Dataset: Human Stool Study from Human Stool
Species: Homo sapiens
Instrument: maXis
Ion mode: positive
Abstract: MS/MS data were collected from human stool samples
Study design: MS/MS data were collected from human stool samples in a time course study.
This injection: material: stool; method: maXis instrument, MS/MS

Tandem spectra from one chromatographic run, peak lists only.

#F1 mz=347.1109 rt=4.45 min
107.0501   211, 119.0539   212,
135.0784   315, 137.0608   209,
144.0823   267, 146.0931   194,
147.1174   226, 156.0806   223,
174.1020   272, 180.1011   999,
181.1013   246, 213.0629   215,
236.0898   223, 244.0338   246,
248.1064   316, 249.1129   234,
268.1817   228, 271.0934   211,
299.1054   226, 309.0853   306,
327.0947   194, 347.1117   735

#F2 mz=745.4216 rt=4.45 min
116.0697   82, 129.1013   87,
136.0759   182, 155.0688   166,
157.0923   77, 168.1056   105,
180.1011   193, 191.1184   91,
213.1182   88, 261.1698   77,
269.1454   93, 305.1861   129,
312.1946   82, 315.1596   80,
347.1107   90, 347.1566   89,
408.1855   80, 742.3264   83,
742.3782   195, 743.3393   103,
743.3795   117, 745.4221   999

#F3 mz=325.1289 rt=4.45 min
91.0558   111, 105.0682   122,
108.0806   127, 123.0549   132,
136.0754   153, 149.0635   112,
162.0566   113, 163.0400   999,
164.0432   210, 164.0725   469,
177.0537   168, 177.1005   339,
180.1028   312, 189.0957   139,
205.0497   287, 219.1021   174,
222.1338   108, 229.0881   170,
247.0963   816, 248.1013   172,
277.1563   182, 295.1700   113

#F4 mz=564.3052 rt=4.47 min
120.0804   284, 146.0934   569,
180.1026   379, 182.0936   186,
201.1238   181, 205.0980   155,
212.1022   349, 217.1349   195,
223.1058   147, 224.1018   147,
227.1106   145, 229.1294   165,
234.1164   137, 236.1020   168,
254.1119   366, 272.1241   967,
294.1372   147, 385.1752   143,
436.2453   234, 474.2748   436,
475.2730   138, 564.3021   999

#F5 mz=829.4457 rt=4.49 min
133.0876   16, 173.0843   10,
177.1130   17, 180.1051   15,
258.1203   9, 285.1603   8,
309.1863   12, 317.1002   9,
343.1595   9, 362.1222   8,
373.1474   10, 394.1859   8,
428.2577   9, 441.1014   10,
450.1993   10, 472.1937   9,
618.2569   11, 621.2452   9,
650.2847   10, 827.4080   10,
827.4777   12, 829.4464   999

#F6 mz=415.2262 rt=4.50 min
120.0811   202, 129.0699   170,
130.0641   161, 139.0362   182,
143.1183   395, 159.0939   322,
164.0690   221, 164.1068   156,
166.0876   201, 168.1037   174,
180.1027   999, 181.1078   224,
183.1474   191, 203.1098   197,
226.1295   180, 227.2109   420,
258.1641   156, 288.1214   214,
292.1138   160, 301.1594   158,
396.2043   153, 413.2629   153

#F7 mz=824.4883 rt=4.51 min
116.0716   514, 120.0850   427,
133.0868   999, 141.0501   391,
155.0695   491, 164.0686   637,
167.0709   438, 177.1140   570,
180.1045   663, 182.0822   672,
229.1543   459, 287.1495   473,
331.0910   371, 335.1982   424,
397.1885   438, 452.1703   383,
484.2475   839, 485.2511   403,
486.2511   380, 490.2677   611,
807.4576   421, 824.4777   555

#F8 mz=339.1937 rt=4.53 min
136.0766   452, 137.0785   51,
164.0716   999, 165.0748   81,
182.0818   188

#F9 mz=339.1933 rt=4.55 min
136.0768   386, 137.0792   39,
164.0717   999, 165.0741   102,
182.0820   171

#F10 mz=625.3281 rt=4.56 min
120.0801   153, 136.0734   166,
164.0698   172, 166.0869   225,
168.1023   141, 180.1011   912,
215.1409   222, 279.1328   142,
305.1872   494, 313.1267   169,
343.1663   773, 344.1739   999,
345.1799   347, 468.2507   313,
470.2659   256, 484.2428   165,
607.2986   150, 609.3322   238,
622.0327   385, 623.0327   142,
623.3221   167, 625.3220   210

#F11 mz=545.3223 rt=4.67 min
116.0715   131, 120.0825   127,
123.0449   121, 126.0928   158,
133.0865   244, 145.0752   139,
165.0621   135, 166.0865   194,
168.1037   365, 180.1035   999,
182.0807   149, 185.1294   126,
203.0809   124, 204.0696   123,
240.0888   130, 256.1339   139,
300.1541   183, 305.1858   180,
343.1427   137, 361.1823   124,
502.2544   127, 543.3011   155

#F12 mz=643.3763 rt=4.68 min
138.0927   90, 164.0721   47,
166.0877   255, 167.0909   34,
168.1026   76, 180.1036   709,
181.1059   78, 182.0822   107,
245.1674   179, 246.1713   45,
305.1887   999, 306.1916   197,
307.1940   36

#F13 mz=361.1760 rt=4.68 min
119.0469   154, 120.0822   260,
137.0608   224, 148.0771   184,
152.0656   150, 160.0825   163,
166.0867   180, 168.1048   171,
180.1034   303, 196.0625   164,
201.0817   156, 204.0655   999,
215.1291   165, 235.1459   161,
242.1149   254, 273.1206   209,
274.1288   170, 295.0685   215,
298.1636   162, 326.1732   209,
359.2356   200, 361.1749   851

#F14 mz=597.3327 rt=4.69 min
128.0725   132, 166.0861   252,
168.1013   131, 169.0987   127,
180.1035   399, 182.0820   137,
194.0754   132, 263.1425   142,
291.1355   121, 292.0997   228,
305.1871   183, 343.1724   165,
344.1736   314, 345.1830   993,
346.1846   184, 372.1804   142,
470.2664   593, 471.2756   217,
472.2499   940, 473.2493   367,
595.3131   186, 597.3343   999

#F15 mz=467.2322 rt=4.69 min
108.0826   281, 110.0725   651,
120.0816   397, 137.0623   356,
144.0820   279, 150.0558   999,
151.0580   284, 156.0777   862,
159.0917   377, 169.0772   279,
180.1035   684, 197.1298   282,
206.1214   295, 207.1181   335,
210.1171   278, 263.1172   421,
281.1284   743, 289.1158   282,
301.1586   390, 343.1402   349,
465.2004   279, 467.2332   290

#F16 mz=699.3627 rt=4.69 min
155.0690   165, 156.0782   124,
166.0844   315, 168.1000   183,
180.1038   902, 181.1052   115,
182.0865   162, 204.0641   252,
207.1142   109, 245.1646   139,
289.1486   141, 303.1698   137,
305.1879   579, 315.1511   119,
343.1644   119, 361.1757   999,
362.1761   182, 399.1488   111,
505.2669   121, 619.2388   121,
696.3385   123, 697.3308   201

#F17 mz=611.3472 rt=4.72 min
126.0894   154, 164.0711   228,
166.0874   199, 180.1033   384,
181.1059   146, 182.0825   175,
295.0984   176, 305.1884   360,
306.0763   193, 343.1671   344,
344.1760   999, 345.1805   883,
346.1859   177, 468.2525   220,
469.2530   150, 470.2697   714,
471.2667   259, 485.2578   159,
486.2626   380, 487.2652   184,
609.3334   258, 611.3492   943

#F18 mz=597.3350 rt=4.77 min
120.0811   54, 126.0915   45,
137.0609   48, 166.0864   91,
180.1037   205, 185.1285   80,
199.1000   43, 274.0859   68,
284.1983   80, 292.0988   999,
293.1016   108, 294.0942   67,
344.1804   41, 345.1856   566,
346.1867   154, 442.2384   56,
470.2698   395, 471.2718   93,
472.2507   923, 473.2498   242,
474.2593   87, 597.3359   697

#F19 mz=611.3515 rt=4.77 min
126.0931   27, 166.0877   69,
180.1037   76, 343.1689   269,
344.1753   305, 345.1846   798,
346.1875   185, 347.1905   31,
466.2374   41, 468.2534   64,
469.2604   49, 470.2702   660,
471.2722   185, 472.2755   50,
485.2531   27, 486.2655   559,
487.2685   173, 488.2678   32,
591.3276   52, 608.8302   31,
609.3344   168, 611.3506   999

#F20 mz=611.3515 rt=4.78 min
166.0875   110, 180.1033   147,
319.1671   36, 343.1695   388,
344.1759   512, 345.1845   999,
346.1871   226, 466.2383   58,
468.2549   82, 469.2588   61,
470.2704   830, 471.2730   253,
472.2771   64, 484.2499   38,
485.2534   41, 486.2655   643,
487.2684   225, 488.2737   40,
591.3248   49, 608.3261   35,
609.3345   220, 611.3503   891

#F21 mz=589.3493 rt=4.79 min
111.0459   200, 120.0821   201,
122.0652   171, 133.0868   458,
134.0875   262, 137.0599   298,
155.0739   172, 168.1048   359,
175.0987   183, 177.1152   239,
180.1039   999, 199.0976   244,
206.1154   173, 243.1294   201,
261.1184   232, 283.1764   228,
287.1407   342, 289.1062   182,
298.1353   188, 299.1061   179,
305.1900   454, 419.2372   178

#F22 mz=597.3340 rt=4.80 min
121.0653   107, 123.0450   91,
137.0256   71, 139.0413   282,
161.0614   183, 166.0873   71,
180.1034   275, 271.0994   86,
274.0909   67, 279.0675   68,
292.0996   999, 293.1004   146,
297.0775   94, 299.0952   394,
325.0743   164, 345.1834   276,
352.1218   221, 462.1586   323,
470.2707   127, 472.2503   198,
473.2513   73, 597.3364   223

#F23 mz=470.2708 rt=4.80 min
110.0729   66, 138.0933   54,
153.0673   53, 156.0795   50,
164.0786   60, 166.0888   57,
168.0797   90, 168.1012   69,
180.1045   205, 195.1159   58,
263.0806   56, 288.1610   63,
299.1404   50, 301.1678   150,
309.0904   81, 329.1666   74,
344.1451   67, 344.1778   50,
345.1859   362, 346.1885   106,
347.1751   999, 348.1755   176

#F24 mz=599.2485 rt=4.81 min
133.0891   276, 139.0406   953,
161.0616   778, 180.1044   805,
187.0424   276, 281.0829   272,
292.0999   841, 293.1076   255,
297.0813   238, 299.0945   999,
300.0962   259, 305.1625   271,
325.0749   242, 345.1846   969,
346.1855   274, 352.1202   647,
462.1605   811, 463.1643   226,
470.2668   504, 472.2528   910,
473.2538   231, 597.3346   957

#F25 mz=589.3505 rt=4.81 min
114.1042   243, 120.0810   260,
133.0867   413, 155.0704   235,
168.1029   258, 177.1143   292,
180.1027   999, 181.0969   235,
183.1507   212, 199.1853   262,
215.1393   325, 225.1158   231,
227.1215   210, 227.1802   358,
289.1117   223, 297.1443   263,
298.1426   320, 299.1355   294,
305.1834   325, 342.2388   211,
356.2178   211, 587.3091   274

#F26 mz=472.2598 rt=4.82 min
153.0680   115, 164.0820   142,
166.0858   145, 168.0798   97,
168.1021   91, 180.1053   402,
182.0939   534, 281.0915   114,
291.0808   132, 299.1099   97,
301.1695   98, 303.1738   89,
304.1296   95, 309.0938   332,
327.0993   120, 345.1824   218,
347.1756   999, 348.1773   123,
430.2194   240, 431.2206   98,
456.1497   97, 472.2620   179

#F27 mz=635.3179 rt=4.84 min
126.0876   59, 130.0901   58,
133.0881   73, 155.0754   55,
166.0891   82, 168.1052   69,
180.1059   279, 228.1393   57,
229.1594   74, 293.1909   68,
305.1897   119, 315.1401   57,
343.1703   999, 344.1749   538,
345.1792   73, 367.1692   58,
466.2398   58, 467.2532   81,
510.2309   106, 512.2382   72,
633.3492   670, 635.3173   193

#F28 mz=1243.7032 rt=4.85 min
109.0279   37, 111.0456   39,
128.0739   32, 133.0919   31,
141.0590   30, 155.0719   79,
177.1144   39, 180.1018   48,
191.0910   50, 205.1078   46,
285.0985   31, 305.1633   35,
305.1876   46, 313.0723   33,
319.1711   33, 331.1852   34,
389.1724   34, 467.1924   33,
611.3538   46, 642.2603   35,
907.3043   32, 1243.7035   999

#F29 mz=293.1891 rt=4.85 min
108.0831   325, 121.1003   435,
152.0735   352, 156.0813   316,
168.1032   313, 180.1032   334,
184.0419   325, 195.0235   500,
207.1037   331, 217.0979   447,
220.1024   438, 220.1310   346,
221.1086   518, 222.1196   322,
225.0916   322, 234.0836   349,
235.1258   999, 236.1303   533,
249.0726   454, 251.0724   343,
267.1029   512, 291.2077   374

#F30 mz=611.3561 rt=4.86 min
124.0777   56, 133.0884   81,
142.0892   44, 166.0883   108,
177.1122   40, 180.1046   144,
300.1864   57, 343.1700   54,
344.1774   98, 345.1861   999,
346.1891   221, 442.2437   49,
468.2566   66, 470.2726   829,
471.2739   245, 472.2780   42,
484.2471   50, 486.2687   753,
487.2693   266, 488.2704   35,
609.3318   67, 611.3538   976
